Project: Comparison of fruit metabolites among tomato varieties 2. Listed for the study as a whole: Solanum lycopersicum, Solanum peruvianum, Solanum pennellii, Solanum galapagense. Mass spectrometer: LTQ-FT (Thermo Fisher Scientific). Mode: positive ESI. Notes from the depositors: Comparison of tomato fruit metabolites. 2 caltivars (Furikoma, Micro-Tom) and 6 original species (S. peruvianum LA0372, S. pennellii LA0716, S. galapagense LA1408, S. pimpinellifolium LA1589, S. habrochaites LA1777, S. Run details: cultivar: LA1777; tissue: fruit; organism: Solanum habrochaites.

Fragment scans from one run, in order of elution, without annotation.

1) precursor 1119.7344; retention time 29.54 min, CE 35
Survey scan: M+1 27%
1029.1331 100
999.1050 83
780.5740 76
1038.3654 69
935.6057 68
885.2662 66
744.2664 53
916.8577 52
992.1226 24
951.6869 24
957.5542 14

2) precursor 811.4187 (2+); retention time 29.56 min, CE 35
736.9107 100
680.4569 45
1165.5516 13
788.3294 13
666.2350 12
1222.4694 9
679.8170 9
722.8234 8
1066.5024 8
793.8641 7
737.8459 7
1164.5835 6
788.9573 6
667.0374 5

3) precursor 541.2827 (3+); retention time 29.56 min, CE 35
736.5394 100
509.7195 11
491.4203 10
525.6035 7
497.9420 6
680.0742 5
582.7973 2

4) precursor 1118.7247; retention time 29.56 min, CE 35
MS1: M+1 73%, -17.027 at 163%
1100.4994 100
1082.1533 75
919.6532 57
920.5656 47
1046.4042 44
917.4110 41
1044.9976 16
956.8535 13

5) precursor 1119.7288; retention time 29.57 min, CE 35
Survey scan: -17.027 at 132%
885.0198 100
956.9379 67
859.0739 55
938.9534 28

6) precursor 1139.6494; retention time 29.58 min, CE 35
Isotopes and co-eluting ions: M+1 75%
1081.5471 100
1121.5750 39
1010.4788 4
1082.4705 4
1053.6459 3
1111.4747 3

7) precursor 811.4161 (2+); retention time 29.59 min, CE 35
736.8325 100
680.2258 47
737.5262 28
788.3465 16
1165.5990 14
666.1536 13
1164.6990 11
722.8722 11
681.0521 11
789.0706 10
1066.4604 7
1222.5479 6
1166.6267 6
794.1171 5

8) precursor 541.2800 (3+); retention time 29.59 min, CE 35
736.5176 100
491.3563 12
509.6954 8
525.5694 7
680.1382 6
497.9105 4
737.4318 3
482.0289 2

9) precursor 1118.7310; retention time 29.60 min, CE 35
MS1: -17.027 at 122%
1100.6895 100
677.3276 98
744.1608 84
956.4014 45
1090.2358 39

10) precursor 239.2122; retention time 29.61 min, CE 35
221.1348 100
208.0629 70
203.2173 41
211.1539 31
197.9714 26
89.0666 25
229.9339 16
207.0212 16
151.1418 14
195.0711 13
177.0586 12
142.9202 12
168.1783 12
147.1510 11

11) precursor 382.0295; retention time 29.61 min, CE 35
313.9093 100

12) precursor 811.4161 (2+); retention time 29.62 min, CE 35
736.7556 100
680.2285 50
737.5416 45
788.5795 31
680.9354 27
1165.4414 23
722.9789 17
666.4520 13
1066.4946 11
1222.5208 10
794.0571 7
727.9182 7
1166.5236 7
1164.3787 6

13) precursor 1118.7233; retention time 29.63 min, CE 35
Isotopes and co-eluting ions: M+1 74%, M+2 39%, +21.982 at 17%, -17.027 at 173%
747.7041 100
855.6866 90
755.5123 39
614.9191 27
956.5569 27

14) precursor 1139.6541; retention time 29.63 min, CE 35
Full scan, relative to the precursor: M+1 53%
1081.5258 100
1121.5708 36
1010.5192 4
1111.5940 3
1053.6682 3
1082.5142 2

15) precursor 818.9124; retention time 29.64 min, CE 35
787.1467 100
786.3500 85
777.7487 64
736.2272 58
679.8334 54
680.4638 53
737.0332 53
778.4517 26
801.1500 25
744.5298 23
666.5091 16
472.1281 14
665.7930 13
687.9531 12

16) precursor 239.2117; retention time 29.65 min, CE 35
221.0336 100
208.1059 67
133.1394 60
195.1511 34
179.1990 20
168.0108 15
159.1692 14
204.1645 13
168.8908 13
195.9193 12
104.9807 10
109.0952 10
230.2635 10
202.9886 9

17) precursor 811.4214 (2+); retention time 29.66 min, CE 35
736.7967 100
680.2082 48
737.4896 34
1165.4686 21
788.7137 21
666.2488 16
681.0170 15
793.7653 13
722.7475 11
728.0529 10
1222.5825 9
1164.4343 8
1166.4817 8
1066.5748 8

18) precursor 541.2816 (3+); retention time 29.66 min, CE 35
736.4567 100
491.3080 14
509.6663 9
525.5776 6
680.0283 4
497.8674 4
737.5582 2
582.6654 2

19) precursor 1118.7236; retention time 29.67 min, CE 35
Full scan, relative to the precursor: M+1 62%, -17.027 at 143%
1072.2994 100
789.3318 41
1068.6064 12

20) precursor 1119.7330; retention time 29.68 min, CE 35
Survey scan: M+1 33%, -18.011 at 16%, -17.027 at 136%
957.2308 100
927.2734 100
973.0970 89
1101.1018 44
1089.5699 40
609.0549 19

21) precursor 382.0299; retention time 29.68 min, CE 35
313.9445 100

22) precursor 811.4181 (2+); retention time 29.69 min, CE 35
736.7700 100
680.2038 49
737.4778 36
788.4399 18
1165.5204 18
681.0009 18
722.9536 17
666.1730 12
1222.4727 9
727.9706 8
1166.4778 6
1164.5107 6
793.4368 6
666.9879 6

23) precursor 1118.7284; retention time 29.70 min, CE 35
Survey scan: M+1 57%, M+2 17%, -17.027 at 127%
1100.8834 100
834.3632 69
592.1559 39
663.0696 29
736.2346 22
553.1251 21

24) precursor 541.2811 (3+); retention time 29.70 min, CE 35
736.4910 100
491.3646 14
509.7253 9
525.6436 7
680.0426 5
497.7667 3
582.8082 3

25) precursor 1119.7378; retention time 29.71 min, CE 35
328.0234 100
1101.5686 50
661.7346 48
939.3612 48
992.0459 39
631.7360 17
474.9936 17

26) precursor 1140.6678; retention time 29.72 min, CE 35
1082.6116 100
1122.4888 49
1081.8567 22
1011.5957 5
1083.5841 4
1112.5729 3

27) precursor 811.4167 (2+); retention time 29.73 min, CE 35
736.9468 100
680.2270 42
788.5980 21
1165.4648 15
666.3533 14
681.0877 11
722.9480 11
1164.4784 7
794.0787 6
1222.5759 6
728.0947 5
1066.4514 5
1166.4652 5
802.2047 4

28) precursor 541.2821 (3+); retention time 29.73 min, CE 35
736.5485 100
509.7534 10
491.2319 8
737.3840 6
525.9904 5
491.8436 5
497.7029 3
679.7236 3
680.4048 3

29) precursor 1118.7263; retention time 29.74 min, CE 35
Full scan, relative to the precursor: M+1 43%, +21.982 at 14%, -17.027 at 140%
1100.4352 100
1060.5668 40
954.9188 34

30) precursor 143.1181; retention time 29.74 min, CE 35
124.9705 100
102.0244 13
134.1069 8
121.9366 5
99.0039 3
83.1091 2
